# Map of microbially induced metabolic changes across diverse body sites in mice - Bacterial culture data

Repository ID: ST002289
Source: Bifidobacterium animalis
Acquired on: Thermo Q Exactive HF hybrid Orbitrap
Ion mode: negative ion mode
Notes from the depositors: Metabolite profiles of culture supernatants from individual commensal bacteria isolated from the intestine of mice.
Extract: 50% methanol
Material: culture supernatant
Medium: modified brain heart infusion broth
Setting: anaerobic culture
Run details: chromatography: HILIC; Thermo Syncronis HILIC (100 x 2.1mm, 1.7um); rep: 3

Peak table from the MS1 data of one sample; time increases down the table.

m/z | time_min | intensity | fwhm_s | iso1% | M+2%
420.233 | 8.58 | 4.6e4 | 4 | - | -
333.140 | 8.58 | 3.7e4 | 3 | - | -
215.066 | 8.58 | 2.5e4 | 4 | - | -
191.986 | 8.58 | 2.1e4 | 3 | - | -
155.058 | 8.58 | 2.0e4 | 3 | - | -
373.218 | 8.58 | 2.0e4 | 4 | - | -
93.045 | 8.58 | 1.8e4 | 6 | - | -
209.997 | 8.58 | 1.6e4 | 3 | - | -
100.914 | 8.58 | 1.6e4 | 10 | - | -
381.187 | 8.58 | 1.4e4 | 4 | - | -
110.072 | 8.58 | 1.1e4 | 4 | - | -
114.949 | 8.59 | 5.5e4 | 6 | - | -
128.928 | 8.59 | 3.4e4 | 14 | - | -
200.933 | 8.59 | 2.1e4 | 6 | - | -
451.229 | 8.59 | 1.6e4 | 5 | - | -
203.931 | 8.59 | 1.6e4 | 6 | - | -
84.938 | 8.59 | 1.6e4 | 10 | - | -
400.229 | 8.59 | 1.5e4 | 4 | - | -
698.308 | 8.59 | 1.4e4 | 4 | 48 | -
289.114 | 8.59 | 1.4e4 | 6 | - | -
344.090 | 8.60 | 9.1e4 | 3 | - | -
644.305 | 8.60 | 8.3e4 | 2 | - | -
374.130 | 8.60 | 7.6e4 | 2 | - | -
243.061 | 8.60 | 2.4e4 | 4 | - | -
502.249 | 8.60 | 1.8e4 | 4 | - | -
329.193 | 8.60 | 1.5e4 | 4 | - | -
430.229 | 8.60 | 1.4e4 | 7 | - | -
301.187 | 8.61 | 1.1e5 | 3 | 10 | -
333.058 | 8.61 | 6.2e4 | 4 | - | -
372.223 | 8.61 | 5.9e4 | 3 | 14 | -
203.928 | 8.61 | 5.1e4 | 10 | 13 | -
308.160 | 8.61 | 3.4e4 | 4 | - | -
267.010 | 8.61 | 2.2e4 | 4 | - | -
416.249 | 8.61 | 2.0e4 | 4 | - | -
100.914 | 8.61 | 1.7e4 | 6 | - | -
297.020 | 8.61 | 1.6e4 | 3 | - | -
341.218 | 8.61 | 1.5e4 | 3 | - | -
425.213 | 8.61 | 1.4e4 | 3 | - | -
358.208 | 8.61 | 1.2e4 | 6 | - | -
161.045 | 8.62 | 8.7e4 | 5 | 4 | -
386.239 | 8.62 | 7.9e4 | 3 | - | -
406.217 | 8.62 | 7.8e4 | 2 | 18 | -
359.192 | 8.62 | 6.1e4 | 3 | - | -
306.093 | 8.62 | 4.6e4 | 4 | - | -
404.140 | 8.62 | 4.0e4 | 2 | - | -
207.050 | 8.62 | 3.5e4 | 5 | - | -
270.156 | 8.62 | 3.2e4 | 3 | - | -
335.156 | 8.62 | 2.8e4 | 4 | - | -
90.027 | 8.62 | 2.8e4 | 79 | - | -
340.161 | 8.62 | 2.7e4 | 2 | - | -
168.066 | 8.62 | 2.3e4 | 4 | - | -
159.938 | 8.62 | 2.0e4 | 10 | - | -
341.046 | 8.62 | 1.9e4 | 3 | - | -
291.027 | 8.62 | 1.8e4 | 2 | - | -
147.066 | 8.62 | 1.7e4 | 6 | - | -
84.009 | 8.62 | 1.7e4 | 4 | - | -
500.281 | 8.62 | 1.6e4 | 3 | - | -
473.271 | 8.62 | 1.6e4 | 3 | - | -
274.176 | 8.62 | 1.4e4 | 2 | - | -
491.161 | 8.62 | 1.3e4 | 4 | - | -
412.255 | 8.62 | 1.2e4 | 4 | - | -
204.926 | 8.62 | 1.2e4 | 10 | - | -
248.904 | 8.62 | 1.2e4 | 8 | - | -
429.245 | 8.62 | 1.1e4 | 3 | - | -
348.103 | 8.62 | 1.1e4 | 3 | - | -
133.050 | 8.62 | 1.1e4 | 5 | - | -
322.043 | 8.64 | 7.3e4 | 4 | 9 | -
373.207 | 8.64 | 7.1e4 | 4 | 19 | -
317.145 | 8.64 | 6.5e4 | 3 | - | -
145.931 | 8.64 | 5.5e4 | 11 | - | -
462.182 | 8.64 | 4.6e4 | 2 | - | -
296.135 | 8.64 | 3.5e4 | 2 | - | -
389.130 | 8.64 | 3.4e4 | 3 | - | -
224.067 | 8.64 | 3.3e4 | 2 | - | -
171.040 | 8.64 | 2.4e4 | 2 | - | -
402.234 | 8.64 | 2.0e4 | 4 | - | -
325.023 | 8.64 | 1.7e4 | 3 | - | -
704.235 | 8.64 | 1.6e4 | 2 | - | -
361.135 | 8.64 | 1.6e4 | 3 | - | -
401.213 | 8.64 | 1.3e4 | 4 | - | -
175.957 | 8.65 | 1.6e4 | 4 | - | -
444.244 | 8.65 | 1.5e4 | 7 | - | -
274.151 | 8.66 | 4.1e4 | 3 | - | -
300.047 | 8.66 | 2.2e4 | 4 | - | -
446.260 | 8.66 | 1.8e4 | 3 | - | -
201.051 | 8.66 | 1.6e4 | 2 | - | -
443.629 | 8.66 | 1.3e4 | 7 | 50 | -
287.171 | 8.66 | 1.2e4 | 4 | - | -
169.952 | 8.66 | 1.1e4 | 28 | - | -
260.135 | 8.67 | 8.9e4 | 2 | - | -
362.049 | 8.67 | 6.9e4 | 4 | 11 | -
230.125 | 8.67 | 6.7e4 | 2 | - | -
211.083 | 8.67 | 4.8e4 | 3 | - | -
100.926 | 8.67 | 4.2e4 | 13 | - | -
260.087 | 8.67 | 3.4e4 | 3 | - | -
549.214 | 8.67 | 3.2e4 | 3 | - | -
316.059 | 8.67 | 3.0e4 | 3 | - | -
259.021 | 8.67 | 1.4e4 | 5 | - | -
515.281 | 8.67 | 1.3e4 | 5 | - | -
229.951 | 8.67 | 1.3e4 | 31 | - | -
312.130 | 8.67 | 1.2e4 | 3 | - | -
247.056 | 8.67 | 1.2e4 | 3 | - | -
317.181 | 8.67 | 1.2e4 | 5 | - | -
245.124 | 8.69 | 8.7e4 | 2 | - | -
259.140 | 8.69 | 3.8e4 | 3 | - | -
469.276 | 8.69 | 3.5e4 | 5 | 26 | -
487.208 | 8.69 | 1.7e4 | 4 | 58 | -
460.221 | 8.69 | 1.4e4 | 2 | - | -
102.932 | 8.70 | 8.5e4 | 24 | - | -
142.928 | 8.70 | 7.7e4 | 24 | - | -
129.936 | 8.70 | 5.6e4 | 6 | - | -
114.988 | 8.70 | 4.8e4 | 3 | - | -
226.965 | 8.70 | 4.0e4 | 3 | - | -
174.925 | 8.70 | 2.6e4 | 5 | - | -
97.931 | 8.70 | 2.1e4 | 12 | - | -
174.933 | 8.70 | 1.6e4 | 11 | - | -
163.897 | 8.70 | 1.5e4 | 4 | - | -
160.935 | 8.70 | 1.5e4 | 5 | - | -
189.920 | 8.70 | 1.1e4 | 5 | - | -
201.957 | 8.71 | 1.1e5 | 8 | 4 | 3
217.118 | 8.71 | 2.3e4 | 3 | - | -
157.967 | 8.71 | 1.6e4 | 8 | - | -
202.957 | 8.71 | 1.1e4 | 8 | - | -
301.161 | 8.72 | 8.7e4 | 2 | - | -
331.161 | 8.72 | 4.9e4 | 3 | - | -
345.176 | 8.72 | 2.9e4 | 4 | - | -
361.171 | 8.72 | 2.0e4 | 3 | - | -
540.169 | 8.72 | 1.5e4 | 5 | - | -
303.166 | 8.72 | 1.4e4 | 4 | - | -
273.155 | 8.74 | 4.3e4 | 2 | - | -
492.292 | 8.74 | 1.5e4 | 3 | - | -
621.198 | 8.75 | 3.0e4 | 3 | - | -
210.949 | 8.75 | 1.6e4 | 3 | - | -
414.281 | 8.75 | 1.4e4 | 3 | - | -
228.063 | 8.75 | 1.2e4 | 4 | - | -
198.917 | 8.75 | 1.2e4 | 4 | - | -
229.936 | 8.76 | 7.2e4 | 3 | - | -
216.927 | 8.76 | 7.2e4 | 4 | - | -
112.040 | 8.76 | 7.1e4 | 6 | - | -
292.922 | 8.76 | 7.1e4 | 3 | - | -
347.155 | 8.76 | 6.9e4 | 3 | - | -
198.892 | 8.76 | 5.6e4 | 3 | - | -
226.829 | 8.76 | 5.4e4 | 3 | - | -
296.819 | 8.76 | 5.3e4 | 2 | - | -
287.993 | 8.76 | 3.9e4 | 3 | - | -
203.103 | 8.76 | 3.6e4 | 2 | - | -
243.930 | 8.76 | 3.5e4 | 4 | - | -
188.941 | 8.76 | 3.5e4 | 3 | - | -
395.239 | 8.76 | 3.2e4 | 3 | 18 | -
260.124 | 8.76 | 3.2e4 | 3 | - | -
237.896 | 8.76 | 2.7e4 | 3 | - | -
241.891 | 8.76 | 2.6e4 | 5 | - | -
386.275 | 8.76 | 2.0e4 | 3 | - | -
382.074 | 8.76 | 1.9e4 | 4 | - | -
185.946 | 8.76 | 1.6e4 | 3 | - | -
133.014 | 8.76 | 1.5e4 | 6 | - | -
179.884 | 8.76 | 1.5e4 | 4 | - | -
314.904 | 8.76 | 1.5e4 | 3 | - | -
288.130 | 8.76 | 1.4e4 | 3 | - | -
333.998 | 8.76 | 1.4e4 | 6 | - | -
486.159 | 8.76 | 1.3e4 | 2 | - | -
186.933 | 8.76 | 1.3e4 | 4 | - | -
198.894 | 8.76 | 1.3e4 | 6 | - | -
288.107 | 8.76 | 1.3e4 | 6 | - | -
119.975 | 8.76 | 1.2e4 | 8 | - | -
157.930 | 8.76 | 1.1e4 | 4 | - | -
190.017 | 8.77 | 7.2e4 | 6 | - | -
88.988 | 8.77 | 6.7e4 | 5 | - | -
137.035 | 8.77 | 6.2e4 | 74 | 7 | -
57.975 | 8.77 | 5.8e4 | 6 | - | -
278.897 | 8.77 | 5.5e4 | 3 | - | -
216.853 | 8.77 | 4.6e4 | 5 | - | -
504.145 | 8.77 | 2.9e4 | 5 | 16 | -
180.930 | 8.77 | 2.6e4 | 5 | - | -
402.197 | 8.77 | 2.4e4 | 2 | - | -
80.963 | 8.77 | 2.2e4 | 4 | - | -
202.119 | 8.77 | 2.2e4 | 3 | - | -
224.881 | 8.77 | 2.0e4 | 3 | - | -
248.908 | 8.77 | 1.9e4 | 5 | - | -
135.970 | 8.77 | 1.8e4 | 9 | - | -
251.876 | 8.77 | 1.7e4 | 3 | - | -
186.964 | 8.77 | 1.5e4 | 3 | - | -
306.967 | 8.77 | 1.5e4 | 3 | - | -
260.887 | 8.77 | 1.3e4 | 3 | - | -
304.066 | 8.77 | 1.1e4 | 4 | - | -
117.019 | 8.77 | 1.1e4 | 9 | - | -
208.916 | 8.78 | 9.1e4 | 4 | - | -
165.018 | 8.78 | 8.3e4 | 8 | 7 | -
61.988 | 8.78 | 8.1e4 | 7 | - | -
161.045 | 8.78 | 6.9e4 | 10 | 7 | -
251.912 | 8.78 | 6.8e4 | 5 | - | -
129.019 | 8.78 | 3.9e4 | 6 | - | -
207.050 | 8.78 | 3.4e4 | 9 | - | -
215.066 | 8.78 | 2.7e4 | 7 | - | -
145.014 | 8.78 | 2.6e4 | 6 | - | -
149.045 | 8.78 | 2.2e4 | 6 | - | -
549.177 | 8.78 | 2.2e4 | 2 | - | -
403.134 | 8.78 | 1.9e4 | 6 | - | -
101.024 | 8.78 | 1.8e4 | 9 | - | -
180.921 | 8.78 | 1.3e4 | 4 | - | -
84.009 | 8.78 | 1.3e4 | 12 | - | -
159.029 | 8.78 | 1.1e4 | 6 | - | -
178.948 | 8.79 | 7.5e4 | 7 | - | -
275.124 | 8.79 | 7.2e4 | 3 | - | -
304.912 | 8.79 | 3.9e4 | 5 | - | -
531.192 | 8.79 | 2.3e4 | 6 | 21 | -
515.317 | 8.79 | 2.2e4 | 2 | - | -
550.189 | 8.79 | 1.7e4 | 4 | 44 | -
310.878 | 8.79 | 1.1e4 | 4 | - | -
296.064 | 8.81 | 5.0e4 | 9 | 13 | 32
242.942 | 8.81 | 3.4e4 | 10 | - | -
390.868 | 8.81 | 2.8e4 | 5 | - | -
503.208 | 8.81 | 1.2e4 | 3 | - | -
362.874 | 8.81 | 1.1e4 | 7 | - | -
117.928 | 8.82 | 9.9e4 | 77 | 6 | -
282.156 | 8.82 | 9.3e4 | 2 | 10 | -
118.926 | 8.82 | 2.2e4 | 81 | - | -
171.910 | 8.83 | 7.0e4 | 12 | - | -
195.905 | 8.83 | 1.4e4 | 8 | - | -
175.959 | 8.84 | 9.0e4 | 8 | - | -
114.934 | 8.84 | 4.0e4 | 69 | - | -
273.192 | 8.84 | 2.6e4 | 3 | - | -
301.198 | 8.84 | 2.0e4 | 2 | - | -
398.250 | 8.84 | 1.3e4 | 4 | - | -
162.893 | 8.87 | 1.2e4 | 41 | - | -
146.927 | 8.88 | 1.1e4 | 5 | - | -
117.919 | 8.89 | 7.1e4 | 5 | - | -
100.914 | 8.89 | 2.0e4 | 7 | - | -
273.977 | 8.89 | 1.9e4 | 22 | - | -
115.897 | 8.89 | 1.7e4 | 6 | - | -
530.292 | 8.89 | 1.6e4 | 2 | - | -
243.967 | 8.91 | 8.7e4 | 25 | 7 | 3
100.926 | 8.91 | 4.6e4 | 5 | - | -
145.931 | 8.91 | 3.9e4 | 19 | - | -
331.106 | 8.91 | 2.5e4 | 20 | - | -
245.946 | 8.91 | 1.3e4 | 42 | - | -
569.681 | 8.92 | 1.7e4 | 5 | - | -
157.967 | 8.92 | 1.7e4 | 32 | - | -
188.949 | 8.93 | 2.7e4 | 14 | - | -
146.927 | 8.93 | 1.7e4 | 5 | - | -
172.946 | 8.93 | 1.5e4 | 25 | - | -
202.957 | 8.93 | 1.3e4 | 32 | - | -
173.962 | 8.93 | 1.2e4 | 27 | - | -
134.864 | 8.96 | 4.4e4 | 11 | - | -
100.914 | 8.96 | 2.2e4 | 12 | - | -
132.867 | 8.97 | 7.3e4 | 14 | - | -
134.865 | 8.97 | 3.0e4 | 11 | - | -
136.862 | 8.97 | 1.8e4 | 14 | - | -
578.686 | 8.98 | 2.9e4 | 5 | 49 | -
117.924 | 8.99 | 2.1e4 | 11 | - | -
119.924 | 9.01 | 1.4e4 | 13 | - | -
115.897 | 9.02 | 1.4e4 | 7 | - | -
100.926 | 9.05 | 5.9e4 | 10 | - | -
100.952 | 9.05 | 2.2e4 | 7 | - | -
97.931 | 9.08 | 2.9e4 | 15 | - | -
117.924 | 9.08 | 2.5e4 | 58 | - | -
115.897 | 9.08 | 1.9e4 | 14 | - | -
83.930 | 9.08 | 1.4e4 | 14 | - | -
144.890 | 9.08 | 1.1e4 | 19 | - | -
119.924 | 9.10 | 1.3e4 | 5 | - | -
132.867 | 9.11 | 6.7e4 | 10 | - | -
134.864 | 9.11 | 3.9e4 | 9 | - | -
134.865 | 9.11 | 2.6e4 | 4 | - | -
100.926 | 9.12 | 6.4e4 | 5 | - | -
144.955 | 9.12 | 1.1e4 | 39 | - | -
117.919 | 9.13 | 8.5e4 | 33 | - | -
115.943 | 9.13 | 1.9e4 | 20 | 11 | -
100.914 | 9.15 | 2.2e4 | 11 | - | -
97.931 | 9.16 | 3.0e4 | 27 | - | -
102.932 | 9.18 | 9.9e4 | 74 | - | -
100.926 | 9.18 | 6.1e4 | 11 | - | -
101.941 | 9.18 | 2.8e4 | 39 | - | -
102.937 | 9.18 | 2.0e4 | 23 | - | -
183.933 | 9.21 | 6.2e4 | 49 | - | -
146.921 | 9.21 | 5.4e4 | 80 | - | -
142.928 | 9.22 | 9.9e4 | 86 | - | -
129.936 | 9.22 | 3.1e4 | 115 | - | -
115.897 | 9.22 | 2.0e4 | 14 | - | -
119.924 | 9.22 | 1.5e4 | 8 | - | -
98.971 | 9.22 | 1.1e4 | 57 | - | -
100.914 | 9.23 | 2.3e4 | 11 | - | -
116.035 | 9.25 | 3.3e4 | 14 | - | -
144.891 | 9.26 | 1.1e4 | 52 | - | -
83.930 | 9.29 | 1.4e4 | 10 | - | -
100.952 | 9.30 | 1.9e4 | 5 | - | -
101.924 | 9.30 | 1.4e4 | 78 | - | -
158.900 | 9.31 | 1.3e4 | 20 | - | -
128.928 | 9.32 | 3.2e4 | 53 | - | -
331.106 | 9.32 | 2.0e4 | 8 | 16 | -
115.943 | 9.32 | 1.9e4 | 21 | - | -
146.923 | 9.35 | 4.7e4 | 154 | - | -
100.953 | 9.35 | 1.2e4 | 5 | - | -
286.094 | 9.35 | 1.2e4 | 66 | - | -
100.926 | 9.36 | 5.5e4 | 3 | 7 | -
189.920 | 9.36 | 2.6e4 | 91 | - | -
145.926 | 9.37 | 2.2e4 | 80 | - | -
100.914 | 9.37 | 2.0e4 | 6 | - | -
115.897 | 9.37 | 1.8e4 | 11 | - | -
100.926 | 9.39 | 5.6e4 | 6 | 7 | -
100.952 | 9.39 | 2.1e4 | 22 | - | -
105.019 | 9.39 | 1.1e4 | 33 | - | -
100.926 | 9.42 | 5.8e4 | 4 | - | -
132.900 | 9.44 | 3.0e4 | 93 | - | -
83.930 | 9.44 | 1.7e4 | 10 | - | -
155.873 | 9.45 | 1.2e4 | 39 | - | -
135.894 | 9.46 | 6.5e4 | 105 | - | -
100.914 | 9.46 | 2.1e4 | 6 | - | -
158.900 | 9.46 | 1.2e4 | 8 | - | -
100.926 | 9.47 | 5.7e4 | 5 | - | -
100.926 | 9.49 | 6.3e4 | 7 | - | -
179.055 | 9.50 | 3.5e4 | 5 | - | -
100.914 | 9.50 | 1.9e4 | 11 | - | -
117.919 | 9.54 | 7.4e4 | 16 | - | -
136.892 | 9.54 | 1.5e4 | 81 | - | -
100.926 | 9.55 | 5.0e4 | 4 | - | -
101.941 | 9.55 | 2.9e4 | 9 | - | -
145.931 | 9.55 | 2.1e4 | 8 | - | -
115.897 | 9.55 | 1.5e4 | 8 | - | -
83.930 | 9.56 | 1.3e4 | 44 | - | -
100.926 | 9.58 | 6.2e4 | 3 | - | -
97.931 | 9.58 | 2.6e4 | 29 | - | -
100.926 | 9.60 | 4.8e4 | 4 | - | -
331.106 | 9.60 | 1.7e4 | 17 | - | -
179.055 | 9.63 | 2.9e4 | 5 | - | -
100.914 | 9.63 | 1.9e4 | 13 | - | -
116.035 | 9.64 | 3.6e4 | 22 | - | -
100.926 | 9.66 | 4.7e4 | 5 | - | -
116.035 | 9.68 | 3.7e4 | 13 | - | -
137.891 | 9.68 | 2.0e4 | 86 | - | -
179.055 | 9.69 | 2.2e4 | 6 | - | -
115.897 | 9.69 | 1.7e4 | 8 | - | -
115.943 | 9.69 | 1.6e4 | 54 | - | -
145.931 | 9.72 | 2.2e4 | 11 | - | -
146.927 | 9.73 | 1.9e4 | 48 | - | -
226.829 | 9.74 | 3.2e4 | 75 | - | -
121.904 | 9.74 | 1.5e4 | 86 | - | -
101.941 | 9.75 | 2.5e4 | 33 | - | -
224.802 | 9.75 | 1.8e4 | 73 | - | -
114.934 | 9.77 | 2.6e4 | 22 | - | -
100.914 | 9.77 | 1.7e4 | 14 | - | -
115.897 | 9.77 | 1.5e4 | 20 | - | -
352.852 | 9.77 | 1.1e4 | 60 | - | -
117.919 | 9.78 | 6.6e4 | 22 | - | -
117.928 | 9.78 | 5.7e4 | 11 | - | -
119.907 | 9.78 | 4.7e4 | 99 | - | -
179.891 | 9.78 | 1.3e4 | 77 | - | -
100.926 | 9.79 | 5.5e4 | 8 | - | -
328.808 | 9.79 | 3.0e4 | 76 | 27 | -
117.055 | 9.79 | 1.4e4 | 73 | - | -
312.835 | 9.80 | 3.9e4 | 75 | 4 | -
100.952 | 9.80 | 1.7e4 | 26 | - | -
146.927 | 9.80 | 1.4e4 | 14 | - | -
179.055 | 9.88 | 1.4e4 | 13 | - | -
100.926 | 9.89 | 4.2e4 | 4 | - | -
145.931 | 9.89 | 1.7e4 | 5 | - | -
331.106 | 9.89 | 1.6e4 | 17 | - | -
195.050 | 9.90 | 1.8e4 | 49 | - | -
145.931 | 9.97 | 1.5e4 | 5 | - | -
100.914 | 9.98 | 1.3e4 | 25 | - | -
100.926 | 10.02 | 3.9e4 | 23 | - | -
117.928 | 10.03 | 4.7e4 | 10 | - | -
115.897 | 10.03 | 1.2e4 | 14 | - | -
96.969 | 10.04 | 2.6e4 | 8 | - | -
145.931 | 10.04 | 1.6e4 | 30 | - | -
117.924 | 10.06 | 1.3e4 | 49 | - | -
100.952 | 10.06 | 1.1e4 | 17 | - | -
207.836 | 10.08 | 5.2e4 | 23 | - | -
146.927 | 10.09 | 1.4e4 | 6 | - | -
117.919 | 10.11 | 4.7e4 | 17 | - | -
117.928 | 10.13 | 4.2e4 | 16 | - | -
114.934 | 10.13 | 2.3e4 | 5 | - | -
331.106 | 10.13 | 1.3e4 | 27 | - | -
146.927 | 10.14 | 1.3e4 | 26 | - | -
96.969 | 10.16 | 2.5e4 | 16 | - | -
116.035 | 10.30 | 2.7e4 | 4 | - | -
101.941 | 10.32 | 1.6e4 | 12 | - | -
100.926 | 10.36 | 3.1e4 | 7 | - | -
127.870 | 10.36 | 1.5e4 | 81 | - | -
207.836 | 10.38 | 7.3e4 | 72 | - | -
225.896 | 10.41 | 2.5e4 | 103 | - | -
215.867 | 10.42 | 6.2e4 | 96 | 3 | -
142.928 | 10.42 | 4.8e4 | 45 | - | -
117.928 | 10.42 | 3.4e4 | 5 | 7 | 2
209.833 | 10.42 | 2.5e4 | 91 | - | -
97.931 | 10.42 | 1.4e4 | 7 | - | -
117.919 | 10.45 | 3.7e4 | 8 | - | -
100.926 | 10.45 | 2.6e4 | 9 | - | -
117.928 | 10.46 | 3.3e4 | 14 | 7 | -
101.941 | 10.47 | 1.4e4 | 5 | - | -
96.969 | 10.50 | 1.8e4 | 10 | - | -
205.839 | 10.55 | 8.3e4 | 91 | - | -
101.941 | 10.56 | 1.2e4 | 33 | - | -
117.919 | 10.57 | 3.0e4 | 5 | - | -
125.873 | 10.57 | 2.2e4 | 55 | - | -
217.864 | 10.63 | 4.0e4 | 86 | - | -
142.050 | 10.64 | 1.3e4 | 49 | - | -
116.035 | 10.71 | 2.8e4 | 28 | 5 | -
96.969 | 10.75 | 1.2e4 | 20 | - | -
116.035 | 10.84 | 2.5e4 | 3 | - | -
257.818 | 10.87 | 1.2e4 | 14 | - | -
